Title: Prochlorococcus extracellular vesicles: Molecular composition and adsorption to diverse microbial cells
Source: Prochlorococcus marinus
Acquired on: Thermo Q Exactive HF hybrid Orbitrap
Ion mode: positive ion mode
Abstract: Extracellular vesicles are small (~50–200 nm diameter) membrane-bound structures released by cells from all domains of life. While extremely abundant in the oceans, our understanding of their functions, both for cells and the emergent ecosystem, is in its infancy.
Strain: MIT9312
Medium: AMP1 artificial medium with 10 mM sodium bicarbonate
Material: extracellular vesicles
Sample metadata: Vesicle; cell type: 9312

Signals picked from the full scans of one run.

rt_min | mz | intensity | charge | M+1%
1.01 | 365.136 | 4.2e4 | - | -
1.06 | 141.051 | 6.9e4 | - | -
1.14 | 124.041 | 4.0e4 | - | -
1.21 | 182.173 | 3.9e4 | - | -
1.22 | 103.098 | 5.1e4 | - | -
1.24 | 176.071 | 4.7e4 | - | -
1.27 | 178.109 | 4.5e4 | - | -
1.30 | 209.165 | 5.7e4 | - | -
1.30 | 158.027 | 3.9e4 | - | -
1.37 | 220.925 | 4.9e4 | - | -
1.37 | 101.116 | 4.6e4 | - | -
1.38 | 125.038 | 5.0e4 | - | -
1.38 | 158.118 | 4.6e4 | - | -
1.43 | 188.958 | 4.9e4 | - | -
1.45 | 261.131 | 4.4e4 | - | -
1.46 | 531.201 | 2.0e5 | - | -
1.46 | 142.119 | 1.6e5 | - | -
1.48 | 202.975 | 5.4e4 | - | -
1.48 | 216.085 | 4.2e4 | - | -
1.51 | 176.093 | 3.9e4 | - | -
1.53 | 273.167 | 4.3e4 | - | -
1.56 | 165.071 | 4.4e4 | - | -
1.56 | 309.131 | 3.9e4 | - | -
1.64 | 157.170 | 3.7e5 | - | -
1.67 | 335.158 | 8.4e4 | - | -
1.67 | 354.051 | 8.0e4 | - | -
1.67 | 269.035 | 4.5e4 | - | -
1.69 | 736.512 | 3.4e5 | 1 | 42
1.69 | 261.121 | 1.7e5 | - | -
1.69 | 815.496 | 1.5e5 | 1 | 53
1.69 | 193.134 | 1.1e5 | - | -
1.69 | 444.271 | 8.0e4 | - | -
1.69 | 373.094 | 5.7e4 | - | -
1.69 | 244.191 | 5.5e4 | - | -
1.69 | 741.468 | 5.5e4 | - | -
1.69 | 267.226 | 4.8e4 | - | -
1.69 | 213.123 | 4.1e4 | - | -
1.69 | 264.159 | 4.1e4 | - | -
1.69 | 300.202 | 3.9e4 | - | -
1.70 | 796.488 | 5.7e5 | 1 | 38
1.70 | 190.107 | 5.6e5 | 1 | 8
1.70 | 239.139 | 5.5e5 | 1 | 12
1.70 | 824.519 | 3.4e5 | 1 | 44
1.70 | 811.462 | 3.0e5 | 1 | 49
1.70 | 817.511 | 2.8e5 | 1 | 51
1.70 | 785.448 | 2.6e5 | 1 | 43
1.70 | 798.540 | 2.4e5 | 1 | 46
1.70 | 787.464 | 2.2e5 | 1 | 41
1.70 | 547.472 | 1.9e5 | 1 | 53
1.70 | 761.449 | 1.7e5 | 1 | 48
1.70 | 285.242 | 1.7e5 | - | -
1.70 | 828.550 | 1.7e5 | 1 | 41
1.70 | 545.457 | 1.6e5 | - | -
1.70 | 313.176 | 1.5e5 | - | -
1.70 | 313.274 | 1.4e5 | - | -
1.70 | 826.534 | 1.4e5 | - | -
1.70 | 813.478 | 1.3e5 | 1 | 48
1.70 | 734.498 | 1.2e5 | 1 | 37
1.70 | 300.192 | 1.1e5 | - | -
1.70 | 770.509 | 1.1e5 | - | -
1.70 | 794.472 | 1.1e5 | - | -
1.70 | 523.472 | 1.0e5 | - | -
1.70 | 805.450 | 9.9e4 | - | -
1.70 | 733.465 | 9.4e4 | - | -
1.70 | 539.289 | 7.4e4 | - | -
1.70 | 839.494 | 7.3e4 | - | -
1.70 | 804.495 | 7.2e4 | - | -
1.70 | 306.030 | 7.0e4 | - | -
1.70 | 251.991 | 6.3e4 | - | -
1.70 | 383.218 | 6.2e4 | - | -
1.70 | 257.150 | 5.9e4 | - | -
1.70 | 306.181 | 5.6e4 | - | -
1.70 | 794.509 | 5.5e4 | - | -
1.70 | 719.486 | 5.4e4 | - | -
1.70 | 840.586 | 5.2e4 | - | -
1.70 | 96.922 | 5.0e4 | - | -
1.70 | 352.201 | 4.9e4 | - | -
1.70 | 195.088 | 4.7e4 | - | -
1.70 | 240.171 | 4.7e4 | - | -
1.70 | 809.446 | 4.6e4 | - | -
1.70 | 154.086 | 4.5e4 | - | -
1.70 | 158.173 | 4.5e4 | - | -
1.70 | 156.102 | 4.3e4 | - | -
1.70 | 169.980 | 4.0e4 | - | -
1.70 | 536.350 | 3.9e4 | - | -
1.72 | 806.508 | 3.2e5 | 1 | 38
1.72 | 798.500 | 2.0e5 | 1 | 38
1.72 | 840.515 | 1.3e5 | 1 | 45
1.72 | 400.244 | 1.3e5 | - | -
1.72 | 822.503 | 1.0e5 | 1 | 53
1.72 | 783.434 | 1.0e5 | - | -
1.72 | 511.257 | 9.5e4 | - | -
1.72 | 801.446 | 7.8e4 | - | -
1.72 | 754.477 | 7.3e4 | - | -
1.72 | 365.207 | 6.4e4 | - | -
1.72 | 803.456 | 6.3e4 | - | -
1.72 | 827.434 | 5.7e4 | - | -
1.72 | 492.324 | 5.2e4 | - | -
1.72 | 285.030 | 4.7e4 | - | -
1.72 | 332.186 | 4.3e4 | - | -
